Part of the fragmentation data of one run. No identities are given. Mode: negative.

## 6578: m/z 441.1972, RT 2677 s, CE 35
395.3334: 17.8, 396.2777: 100.0

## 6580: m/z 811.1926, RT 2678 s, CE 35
767.3239: 100.0, 768.3707: 23.3, 793.3185: 2.1

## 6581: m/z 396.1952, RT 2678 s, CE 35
124.9671: 2.5, 160.9464: 13.0, 162.0160: 4.0, 233.0137: 2.0, 263.1272: 100.0, 264.2281: 61.4

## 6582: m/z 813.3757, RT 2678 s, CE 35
637.3513: 2.6, 767.4180: 6.4, 769.2428: 100.0, 795.2399: 2.1

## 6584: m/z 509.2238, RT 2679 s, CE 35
463.2465: 100.0

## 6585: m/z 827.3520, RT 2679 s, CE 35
300.9864: 12.0, 387.1251: 33.0, 395.2135: 18.6, 433.1639: 77.8, 501.1771: 100.0, 651.5593: 16.4, 670.2551: 15.3, 730.6038: 14.8, 735.9449: 15.4, 736.6175: 13.2, 737.4451: 18.2, 741.1683: 13.7, 760.6701: 15.4, 782.3915: 59.1, 783.5295: 42.3, 807.6147: 13.8, 808.6210: 20.0, 809.3115: 32.2

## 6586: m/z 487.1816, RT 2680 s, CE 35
157.0576: 7.3, 173.0841: 7.6, 174.9568: 26.1, 181.1503: 4.4, 215.0105: 4.5, 303.2704: 4.4, 325.1201: 6.1, 337.1959: 7.2, 351.1502: 7.5, 396.1838: 5.2, 425.0628: 16.6, 427.0328: 57.8, 428.2833: 5.8, 441.3091: 19.5, 443.3076: 36.4, 451.3033: 18.0, 468.2044: 9.9, 469.3368: 100.0

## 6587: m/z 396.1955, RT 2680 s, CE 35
160.9895: 12.8, 162.1055: 5.0, 233.0653: 2.4, 234.0140: 2.1, 263.1453: 88.8, 264.1490: 100.0, 293.1008: 2.9

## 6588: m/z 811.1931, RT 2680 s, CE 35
767.2596: 100.0, 768.3248: 28.1

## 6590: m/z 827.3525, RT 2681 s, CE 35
387.0932: 32.9, 433.1157: 75.1, 457.7580: 14.2, 501.1594: 100.0, 537.2526: 14.6, 573.4488: 15.7, 581.3959: 16.4, 651.2989: 25.0, 663.4164: 15.4, 664.3482: 15.6, 735.6097: 14.4, 736.3391: 28.1, 737.3246: 18.4, 741.1981: 18.5, 782.2394: 29.7, 783.2090: 55.5, 808.2513: 51.1, 809.4222: 48.3

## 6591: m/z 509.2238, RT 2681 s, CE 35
329.4044: 4.0, 347.2949: 5.0, 361.4048: 2.2, 377.3115: 3.2, 437.3844: 3.1, 449.4105: 2.6, 463.3042: 100.0, 465.3619: 2.1, 491.2626: 6.8

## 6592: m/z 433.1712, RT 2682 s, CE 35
269.0501: 21.6, 270.0555: 36.0, 271.1541: 30.7, 387.1967: 100.0, 395.2477: 5.6

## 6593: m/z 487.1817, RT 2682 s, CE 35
157.0935: 13.5, 173.1368: 11.4, 175.0219: 32.1, 190.8948: 4.7, 325.3029: 3.8, 369.2968: 10.9, 381.3001: 9.0, 401.2625: 4.0, 424.7000: 6.7, 427.2616: 52.2, 440.2943: 6.4, 441.3841: 17.2, 442.3096: 10.7, 443.3136: 32.1, 450.1867: 7.6, 451.2924: 15.4, 468.5302: 13.6, 469.3066: 100.0

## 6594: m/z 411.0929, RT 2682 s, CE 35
140.9574: 2.1, 240.9989: 2.3, 243.0560: 100.0, 259.0311: 7.5, 367.1443: 3.3

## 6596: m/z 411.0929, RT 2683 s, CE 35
243.1117: 100.0, 259.0914: 8.0, 367.1974: 23.7

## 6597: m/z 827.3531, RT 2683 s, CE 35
353.3873: 17.5, 387.2212: 22.8, 433.2333: 100.0, 501.1471: 70.0, 591.2689: 17.1, 647.2258: 21.2, 651.3404: 32.6, 678.4737: 23.5, 741.4467: 16.4, 747.4310: 17.5, 766.1484: 19.7, 781.4804: 18.0, 782.5251: 50.8, 783.2809: 66.2, 791.5598: 15.5, 794.5592: 21.1, 795.2657: 21.7, 809.2768: 43.3

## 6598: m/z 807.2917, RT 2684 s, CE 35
269.1880: 14.8, 302.1664: 32.9, 553.4062: 18.5, 582.4373: 14.1, 587.4240: 21.6, 615.2812: 15.5, 631.4783: 15.8, 645.3306: 30.5, 701.2886: 14.7, 703.2641: 15.5, 709.6134: 22.9, 720.4686: 23.0, 763.1786: 33.0, 775.4877: 44.7, 777.6103: 16.9, 788.5089: 72.3, 789.5566: 100.0, 797.5692: 22.9

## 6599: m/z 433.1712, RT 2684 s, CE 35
269.1556: 6.3, 270.1078: 12.9, 271.0930: 4.0, 387.1078: 100.0

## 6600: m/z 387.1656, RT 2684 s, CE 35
161.1140: 2.2, 163.1287: 2.2, 181.1061: 18.1, 183.0672: 23.8, 207.1067: 8.8, 225.1593: 71.5, 327.2136: 100.0, 345.1483: 62.0

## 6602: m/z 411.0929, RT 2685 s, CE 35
243.0139: 29.1, 259.1085: 3.3, 367.1449: 100.0

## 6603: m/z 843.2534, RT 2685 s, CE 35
367.2011: 32.1, 411.0000: 32.1, 433.3714: 17.5, 505.6091: 14.0, 665.5002: 30.0, 666.5309: 11.5, 667.4183: 19.2, 681.4771: 18.0, 738.0635: 11.3, 757.2946: 11.3, 763.3198: 16.0, 770.7902: 10.3, 781.7720: 10.6, 798.3044: 26.5, 799.3220: 28.1, 806.3853: 16.5, 824.6100: 84.1, 825.6133: 100.0

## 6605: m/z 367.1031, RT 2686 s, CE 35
117.0233: 3.3, 118.9368: 100.0, 163.0494: 88.6

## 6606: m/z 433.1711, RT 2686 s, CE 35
269.0796: 5.9, 270.1371: 11.8, 271.2129: 3.3, 387.1333: 100.0

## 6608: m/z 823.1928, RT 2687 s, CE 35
315.1869: 3.4, 367.1645: 98.6, 410.9153: 100.0, 646.3915: 10.3, 661.4042: 5.0, 675.2751: 8.1, 701.2919: 5.0, 703.3006: 5.1, 707.3044: 4.3, 737.4105: 3.6, 761.1342: 7.4, 763.4766: 5.2, 778.3022: 13.4, 779.2115: 21.6, 792.0689: 6.1, 801.0567: 5.4, 804.3520: 7.7, 805.3703: 26.0

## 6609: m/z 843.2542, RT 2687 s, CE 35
367.2146: 8.8, 433.3885: 5.4, 447.0728: 8.2, 459.1149: 7.3, 505.4696: 13.8, 663.3116: 5.6, 666.8089: 6.7, 667.5153: 27.9, 681.3925: 5.0, 757.1828: 9.6, 782.0897: 4.6, 783.4117: 5.4, 797.6739: 5.6, 798.3452: 24.6, 799.2139: 7.7, 806.2085: 4.8, 824.5873: 55.8, 825.4689: 100.0

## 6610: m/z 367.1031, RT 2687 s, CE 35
117.0021: 3.5, 118.9800: 100.0, 162.9951: 74.3

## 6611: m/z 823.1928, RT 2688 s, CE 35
367.1977: 29.6, 368.2801: 16.7, 410.9254: 50.7, 412.0085: 28.8, 519.4272: 4.1, 563.1683: 17.3, 604.2703: 5.1, 643.2067: 4.4, 703.3753: 8.2, 733.7619: 6.2, 737.5744: 4.9, 764.0039: 5.5, 779.6173: 12.4, 780.5226: 100.0, 788.3921: 8.7, 792.6029: 6.1, 805.4793: 20.7, 806.3610: 23.7

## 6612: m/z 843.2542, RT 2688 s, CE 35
367.3741: 12.1, 411.0419: 32.1, 433.1576: 5.9, 487.4361: 3.9, 501.4186: 7.1, 517.3466: 4.8, 663.4370: 5.7, 665.1926: 12.8, 666.5356: 4.7, 667.3923: 31.7, 668.3047: 4.6, 681.2870: 4.5, 698.3248: 4.6, 763.3806: 4.5, 781.2783: 5.5, 799.3494: 22.3, 825.5579: 100.0, 826.4737: 25.9

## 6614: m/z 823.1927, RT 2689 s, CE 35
253.2930: 9.0, 417.4693: 12.3, 537.5795: 11.5, 617.2203: 9.0, 644.6373: 9.7, 647.1277: 26.7, 661.2229: 23.4, 703.2968: 11.3, 722.2883: 10.3, 733.4837: 17.0, 735.3567: 17.2, 778.5004: 23.1, 786.1877: 44.8, 787.3242: 15.6, 791.1042: 15.2, 793.5314: 8.7, 804.2564: 8.6, 805.3885: 100.0

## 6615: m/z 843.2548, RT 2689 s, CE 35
367.1122: 51.6, 411.0591: 25.9, 505.3845: 18.0, 645.6247: 16.9, 646.8602: 9.2, 649.6991: 16.1, 666.4791: 21.3, 667.6540: 44.6, 681.5760: 10.7, 757.5201: 18.6, 763.4827: 17.5, 783.5634: 36.5, 797.4213: 13.6, 798.5289: 13.1, 807.3782: 19.0, 816.2841: 14.3, 824.5496: 86.2, 825.6237: 100.0

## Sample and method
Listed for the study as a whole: Petroselinum crispum, blank sample
Acquired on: LTQ-FT (Thermo Fisher Scientific)
Run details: organism: Petroselinum crispum; cultivar: Paramount; treatment: cultivation shelf grown, 34S labeled
Title: LC-MS analysis of parsley
